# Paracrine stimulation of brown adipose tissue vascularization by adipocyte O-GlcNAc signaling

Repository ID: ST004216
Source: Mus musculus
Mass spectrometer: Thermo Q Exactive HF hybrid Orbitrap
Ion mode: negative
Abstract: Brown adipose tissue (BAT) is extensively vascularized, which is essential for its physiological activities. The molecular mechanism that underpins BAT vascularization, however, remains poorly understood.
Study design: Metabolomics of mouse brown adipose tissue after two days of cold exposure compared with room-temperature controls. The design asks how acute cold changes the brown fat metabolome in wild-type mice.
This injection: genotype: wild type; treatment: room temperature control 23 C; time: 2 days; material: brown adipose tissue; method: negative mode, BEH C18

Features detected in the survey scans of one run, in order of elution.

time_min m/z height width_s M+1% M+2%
9.68 557.2898 3.4e4 2 - -
9.68 506.2887 3.1e4 2 - -
9.68 171.0664 2.3e4 55 - -
9.68 354.2188 1.7e4 9 - -
9.69 529.2798 1.9e5 3 28 -
9.69 523.4654 1.4e5 4 - -
9.69 1025.5666 9.2e4 3 - -
9.69 525.0976 7.8e4 2 - -
9.69 450.3228 7.3e4 3 - -
9.69 196.0380 6.4e4 5 - -
9.69 441.2788 6.0e4 2 - -
9.69 528.3081 5.8e4 3 - -
9.69 214.0486 3.6e4 5 - -
9.69 520.9755 3.0e4 2 - -
9.69 225.0615 2.9e4 29 - -
9.69 527.6107 2.8e4 2 - -
9.69 150.0020 1.7e4 17 - -
9.70 614.3481 1.2e5 2 - -
9.70 1043.6121 1.1e5 3 62 -
9.70 572.3007 9.9e4 2 - -
9.70 125.0730 7.8e4 3 - -
9.70 368.2805 7.3e4 3 - -
9.70 125.3224 6.7e4 2 - -
9.70 224.0692 6.7e4 3 - -
9.70 555.3202 6.2e4 3 - -
9.70 1001.5650 3.7e4 5 70 -
9.70 556.3017 1.8e4 3 - -
9.71 563.4246 1.7e5 3 - -
9.71 141.3357 1.6e5 3 - -
9.71 141.0866 1.5e5 3 - -
9.71 1019.6133 1.4e5 2 56 -
9.71 565.2467 1.1e5 2 - -
9.71 300.8632 1.0e5 2 - -
9.71 499.5212 9.6e4 3 - -
9.71 565.2327 6.5e4 3 - -
9.71 609.3534 3.1e4 3 - -
9.71 313.2171 3.1e4 2 - -
9.71 242.0799 2.9e4 3 - -
9.71 185.0819 2.8e4 110 - -
9.71 193.0353 2.0e4 12 - -
9.71 99.0086 1.6e4 17 - -
9.71 291.1963 1.5e4 7 - -
9.71 228.1604 1.2e4 47 - -
9.72 75.3056 2.6e5 2 - -
9.72 995.6140 1.6e5 3 68 -
9.72 410.2734 1.2e5 3 - -
9.72 369.2048 1.2e5 3 - -
9.72 475.5752 1.2e5 3 - -
9.72 538.2933 1.1e5 4 - -
9.72 75.3063 7.9e4 2 - -
9.72 257.2273 7.5e4 4 - -
9.72 554.3021 6.4e4 4 - -
9.72 75.5565 6.2e4 2 - -
9.72 476.9871 5.8e4 2 - -
9.72 302.9846 4.8e4 8 - -
9.72 476.9775 4.4e4 3 - -
9.73 100.9336 2.0e5 2 - -
9.73 119.0728 1.2e5 2 - -
9.73 119.3223 1.1e5 2 - -
9.73 425.2578 8.6e4 3 - -
9.73 568.2663 8.4e4 5 - -
9.73 977.5671 5.9e4 2 - -
9.73 688.3492 5.6e4 3 - -
9.73 208.2466 3.6e4 7 - -
9.73 199.0976 3.0e4 17 - -
9.73 542.3454 1.7e4 3 - -
9.73 125.0009 1.6e4 4 - -
9.73 405.2680 1.3e4 9 - -
9.74 323.2227 1.4e5 3 21 -
9.74 514.2931 1.3e5 3 43 -
9.74 606.3411 1.0e5 2 - -
9.74 339.2539 7.7e4 13 - -
9.74 610.2626 7.0e4 5 49 -
9.74 377.1424 5.7e4 3 - -
9.74 700.3076 5.1e4 5 - -
9.74 277.5320 4.6e4 4 - -
9.74 417.2104 4.5e4 7 - -
9.74 562.2617 4.0e4 2 - -
9.74 327.2904 3.9e4 4 - -
9.74 278.1840 3.2e4 7 - -
9.74 409.2363 2.8e4 2 - -
9.74 133.9918 2.5e4 8 - -
9.74 173.1183 2.2e4 18 - -
9.74 141.0195 1.4e4 49 - -
9.75 326.2700 2.3e5 2 - -
9.75 612.2546 9.5e4 2 - -
9.75 276.9046 9.5e4 2 - -
9.75 577.2762 9.5e4 2 - -
9.75 127.3241 8.5e4 2 - -
9.75 417.2789 7.7e4 3 - -
9.75 347.2591 7.3e4 2 - -
9.75 555.4425 5.5e4 2 - -
9.75 277.5279 5.1e4 3 - -
9.75 530.3244 3.7e4 3 - -
9.75 454.2934 3.4e4 2 - -
9.75 144.9236 2.2e4 9 - -
9.75 561.2560 2.2e4 2 - -
9.75 187.0613 1.5e4 3 - -
9.75 398.3273 1.4e4 4 - -
9.76 490.2934 1.8e5 4 25 -
9.76 434.2676 1.6e5 3 22 -
9.76 299.2589 1.3e5 3 18 -
9.76 647.3212 1.1e5 2 - -
9.76 289.2170 1.0e5 4 17 -
9.76 285.2431 9.8e4 3 - -
9.76 413.1921 7.0e4 4 - -
9.76 532.3033 5.0e4 2 - -
9.76 658.3350 4.5e4 3 - -
9.76 407.1872 3.9e4 8 - -
9.76 469.2838 3.4e4 2 - -
9.76 586.2613 2.6e4 5 - -
9.76 896.5664 2.3e4 6 - -
9.76 343.2488 1.9e4 2 - -
9.76 805.5724 1.2e4 8 - -
9.77 552.3295 1.8e5 3 27 -
9.77 338.2700 7.2e4 3 - -
9.77 351.2540 6.0e4 3 - -
9.77 378.3012 5.1e4 3 - -
9.77 382.2963 4.9e4 3 - -
9.77 487.2837 3.0e4 9 - -
9.77 871.5546 2.8e4 8 - -
9.77 362.1949 2.5e4 3 - -
9.77 609.4932 1.3e4 3 - -
9.79 323.2591 2.7e5 3 20 -
9.79 265.2171 2.6e5 3 19 -
9.79 535.3032 1.7e5 3 26 -
9.79 572.2997 1.3e5 3 29 -
9.79 664.3475 5.9e4 3 - -
9.79 506.2882 3.7e4 3 - -
9.79 540.3543 3.7e4 2 - -
9.79 677.3113 2.4e4 3 - -
9.79 610.3247 1.7e4 6 - -
9.80 464.2780 2.5e5 3 21 -
9.80 353.2155 1.3e5 6 21 -
9.80 681.2984 4.9e4 3 - -
9.80 423.2516 2.5e4 3 - -
9.80 498.3221 2.3e4 3 - -
9.80 682.3361 2.3e4 3 - -
9.80 559.3046 1.7e4 3 - -
9.81 622.3373 4.9e4 3 - -
9.81 688.3489 3.7e4 3 - -
9.81 157.0119 3.3e4 4 - -
9.82 115.9207 1.1e5 8 - -
9.82 594.2813 7.7e4 3 33 -
9.82 480.2728 5.4e4 3 - -
9.82 655.4224 5.3e4 3 44 -
9.82 520.3038 2.9e4 3 - -
9.82 503.3158 2.5e4 6 - -
9.82 146.9660 2.1e4 5 - -
9.82 662.2698 2.1e4 3 - -
9.83 321.2104 2.1e5 3 16 -
9.83 248.9603 8.3e4 5 - -
9.83 464.3379 7.7e4 4 36 -
9.83 180.9731 7.1e4 5 - -
9.83 129.9758 5.8e4 7 - -
9.83 102.9568 5.0e4 4 - -
9.83 406.2517 4.6e4 3 - -
9.83 316.9478 4.2e4 4 - -
9.83 367.2437 3.9e4 5 - -
9.83 487.2826 3.7e4 3 - -
9.83 104.9539 1.8e4 4 - -
9.83 361.1632 1.7e4 2 - -
9.83 234.0394 1.4e4 9 - -
9.83 530.2839 1.3e4 3 - -
9.83 99.0088 1.3e4 7 - -
9.83 592.3257 1.3e4 5 - -
9.83 856.5151 1.2e4 6 - -
9.84 585.3045 2.3e5 3 29 -
9.84 352.2856 2.0e5 3 - -
9.84 358.2517 1.3e5 3 - -
9.84 392.2807 1.3e5 3 28 -
9.84 204.9731 1.0e5 4 - -
9.84 676.3079 8.5e4 7 - -
9.84 381.2468 7.5e4 8 - -
9.84 353.1425 7.1e4 3 - -
9.84 584.3207 7.0e4 3 - -
9.84 870.5508 5.6e4 7 - -
9.84 221.9810 5.3e4 9 - -
9.84 623.3214 3.5e4 3 - -
9.84 457.1793 3.3e4 3 - -
9.84 379.1560 2.8e4 7 - -
9.84 426.3222 2.7e4 2 - -
9.84 808.5137 2.5e4 6 - -
9.84 435.2516 2.4e4 3 - -
9.84 440.1504 2.3e4 3 - -
9.84 339.2903 2.1e4 4 - -
9.84 403.2642 1.8e4 4 - -
9.84 97.0118 1.8e4 4 - -
9.84 814.5024 1.7e4 6 - -
9.84 467.3567 1.6e4 3 - -
9.84 104.0353 1.6e4 4 - -
9.84 433.2597 1.5e4 3 - -
9.84 233.0067 1.4e4 4 - -
9.84 169.0871 1.2e4 6 - -
9.85 110.9758 2.6e5 4 - -
9.85 299.2226 1.7e5 4 24 -
9.85 265.1475 1.1e5 4 14 -
9.85 520.2651 9.5e4 5 30 -
9.85 389.1919 8.8e4 3 - -
9.85 252.9444 7.2e4 2 - -
